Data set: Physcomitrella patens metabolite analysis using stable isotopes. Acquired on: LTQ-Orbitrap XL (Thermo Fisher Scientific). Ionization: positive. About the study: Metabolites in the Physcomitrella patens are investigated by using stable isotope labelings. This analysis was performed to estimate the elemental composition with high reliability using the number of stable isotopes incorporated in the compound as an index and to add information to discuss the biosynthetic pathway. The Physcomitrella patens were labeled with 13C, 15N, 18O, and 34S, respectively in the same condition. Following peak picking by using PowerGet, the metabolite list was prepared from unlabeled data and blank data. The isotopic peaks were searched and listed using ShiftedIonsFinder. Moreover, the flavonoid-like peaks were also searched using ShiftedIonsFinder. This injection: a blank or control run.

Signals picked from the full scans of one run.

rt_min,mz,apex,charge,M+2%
8.57,226.024,8.9e3,-,-
8.57,205.969,7.8e3,-,-
8.57,265.006,7.7e3,-,-
8.57,591.060,5.6e3,-,-
8.57,390.111,5.3e3,-,-
8.60,112.018,1.9e4,-,-
8.60,181.011,1.2e4,-,-
8.60,279.022,1.2e4,-,-
8.60,187.993,1.1e4,-,-
8.60,209.042,8.2e3,-,-
8.60,233.016,7.5e3,-,-
8.60,255.066,7.2e3,-,-
8.60,102.536,6.0e3,-,-
8.63,232.968,1.6e4,-,-
8.63,246.012,1.5e4,-,-
8.63,237.995,1.4e4,-,-
8.63,205.030,1.3e4,-,-
8.63,176.930,1.3e4,-,-
8.63,289.043,1.2e4,-,-
8.63,399.970,1.1e4,-,-
8.63,367.935,7.9e3,-,-
8.63,179.005,6.7e3,-,-
8.63,212.053,6.0e3,-,-
8.63,262.988,5.6e3,-,-
8.63,137.132,5.1e3,-,-
8.63,233.010,5.0e3,-,-
8.63,306.059,4.9e3,-,-
8.66,232.974,4.1e4,-,-
8.66,232.985,3.6e4,-,-
8.66,232.987,3.5e4,-,-
8.66,306.999,3.1e4,-,-
8.66,321.962,3.1e4,-,-
8.66,322.950,2.1e4,-,-
8.66,348.949,1.6e4,-,-
8.66,280.936,1.6e4,-,-
8.66,382.900,1.5e4,-,-
8.66,141.952,1.5e4,-,-
8.66,292.017,1.4e4,-,-
8.66,176.922,1.4e4,-,-
8.66,282.999,1.1e4,-,-
8.66,258.983,1.1e4,-,-
8.66,309.889,8.8e3,-,-
8.66,326.959,6.7e3,-,-
8.66,232.958,6.5e3,-,-
8.66,363.028,5.8e3,-,-
8.66,453.804,5.8e3,-,-
8.66,427.378,5.6e3,-,-
8.66,117.929,5.4e3,-,-
8.66,229.032,5.0e3,-,-
8.66,309.012,4.9e3,-,-
8.69,209.024,6.4e4,-,-
8.69,127.506,5.6e4,-,-
8.69,217.957,4.9e4,-,-
8.69,280.004,4.2e4,-,-
8.69,251.050,3.0e4,-,-
8.69,332.905,2.4e4,-,-
8.69,281.001,2.3e4,-,-
8.69,350.916,2.2e4,-,-
8.69,237.019,1.8e4,-,-
8.69,194.941,1.5e4,-,-
8.69,248.995,1.4e4,-,-
8.69,245.045,1.3e4,-,-
8.69,310.028,1.3e4,-,-
8.69,269.061,1.3e4,-,-
8.69,337.884,1.1e4,-,-
8.69,353.947,1.1e4,-,-
8.69,230.988,1.1e4,-,-
8.69,190.995,1.1e4,-,-
8.69,456.919,9.6e3,-,-
8.69,222.996,8.6e3,-,-
8.69,260.993,7.6e3,-,-
8.69,349.908,7.6e3,-,-
8.69,231.984,6.6e3,-,-
8.69,210.024,5.8e3,-,-
8.69,471.882,5.6e3,-,-
8.69,484.932,5.3e3,-,-
8.69,232.942,5.1e3,-,-
8.69,445.174,4.9e3,-,-
8.69,327.123,4.8e3,-,-
8.69,276.011,4.7e3,-,-
8.72,276.970,4.8e4,-,-
8.72,209.964,4.3e4,-,-
8.72,297.015,3.7e4,-,-
8.72,265.972,3.3e4,-,-
8.72,236.975,2.9e4,-,-
8.72,260.975,2.8e4,-,-
8.72,282.963,2.5e4,-,-
8.72,222.037,2.5e4,-,-
8.72,254.009,2.1e4,-,-
8.72,189.962,1.9e4,-,-
8.72,277.009,1.8e4,-,-
8.72,206.022,1.8e4,-,-
8.72,310.053,1.4e4,-,-
8.72,324.069,1.3e4,-,-
8.72,163.000,1.3e4,-,-
8.72,228.001,1.2e4,-,-
8.72,255.988,1.1e4,-,-
8.72,255.030,1.1e4,-,-
8.72,179.027,1.0e4,-,-
8.72,293.038,1.0e4,-,-
8.72,294.955,9.9e3,-,-
8.72,189.958,9.4e3,-,-
8.72,395.981,9.3e3,-,-
8.72,383.908,9.3e3,-,-
8.72,538.149,8.7e3,-,-
8.72,228.034,8.3e3,-,-
8.72,283.983,8.3e3,-,-
8.72,199.995,8.0e3,-,-
8.72,264.048,7.9e3,-,-
8.72,368.974,7.7e3,-,-
8.72,263.981,7.7e3,-,-
8.72,192.953,7.6e3,-,-
8.72,115.998,7.6e3,-,-
8.72,182.962,7.5e3,-,-
8.72,401.966,7.3e3,-,-
8.72,209.006,7.3e3,-,-
8.72,206.975,7.2e3,-,-
8.72,286.072,7.1e3,-,-
8.72,378.910,7.0e3,-,-
8.72,238.977,6.4e3,-,-
8.72,150.457,6.1e3,-,-
8.72,354.954,5.8e3,-,-
8.72,327.926,5.6e3,-,-
8.72,440.886,5.6e3,-,-
8.72,410.895,5.3e3,-,-
8.72,345.105,5.2e3,-,-
8.72,293.916,5.1e3,-,-
8.72,425.858,5.1e3,-,-
8.72,582.231,4.7e3,-,-
8.75,252.011,2.3e4,-,-
8.75,112.018,2.0e4,-,-
8.75,232.022,2.0e4,-,-
8.75,232.997,1.2e4,-,-
8.75,251.991,1.1e4,-,-
8.75,158.491,1.1e4,-,-
8.75,284.942,9.7e3,-,-
8.75,272.020,9.1e3,-,-
8.75,232.961,9.0e3,-,-
8.75,557.172,8.8e3,-,-
8.75,233.000,7.3e3,-,-
8.75,578.801,7.2e3,-,-
8.75,323.958,6.8e3,-,-
8.75,136.511,6.1e3,-,-
8.75,334.943,6.0e3,-,-
8.75,320.031,5.7e3,-,-
8.75,197.177,4.9e3,-,-
8.78,274.007,4.8e4,-,-
8.78,232.984,4.7e4,-,-
8.78,471.246,3.3e4,-,-
8.78,205.026,1.4e4,-,-
8.78,177.031,1.2e4,-,-
8.78,443.215,1.1e4,-,-
8.78,197.820,1.0e4,-,-
8.78,100.510,9.4e3,-,-
8.78,578.583,8.9e3,-,-
8.78,186.981,7.8e3,-,-
8.78,105.016,5.4e3,-,-
8.78,300.290,5.3e3,-,-
8.78,362.938,4.7e3,-,-
8.81,1101.696,6.0e4,-,-
8.81,1118.723,3.6e4,1,-
8.81,232.992,1.2e4,-,-
8.81,325.933,1.1e4,-,-
8.81,188.617,8.2e3,-,-
8.81,371.957,6.6e3,-,-
8.81,186.964,6.1e3,-,-
8.81,237.959,5.9e3,-,-
8.81,410.223,5.5e3,-,-
8.81,578.904,5.5e3,-,-
8.81,465.127,5.1e3,-,-
8.81,324.217,4.9e3,-,-
8.84,110.522,2.5e4,-,-
8.84,186.952,2.1e4,-,-
8.84,200.033,1.5e4,-,-
8.84,231.988,9.4e3,-,-
8.84,188.643,7.1e3,-,-
8.84,169.472,6.7e3,-,-
8.84,167.998,5.8e3,-,-
8.84,201.002,5.4e3,-,-
8.84,172.956,4.7e3,-,-
8.87,578.500,6.9e3,-,-
8.87,199.993,6.3e3,-,-
8.87,578.615,6.0e3,-,-
8.87,169.998,4.9e3,-,-
8.90,228.933,8.5e3,-,-
8.90,578.935,8.0e3,-,-
8.90,296.038,7.0e3,-,-
8.93,294.264,6.3e3,-,-
8.93,170.971,5.1e3,-,-
8.93,214.065,4.8e3,-,-
8.96,185.985,1.5e4,-,-
8.96,158.010,6.6e3,-,-
8.96,263.865,5.3e3,-,-
8.96,190.979,5.2e3,-,-
8.96,100.956,5.2e3,-,-
8.99,271.087,2.7e4,-,-
8.99,243.978,8.1e3,-,-
8.99,142.993,6.0e3,-,-
8.99,172.038,6.0e3,-,-
8.99,262.050,4.7e3,-,-
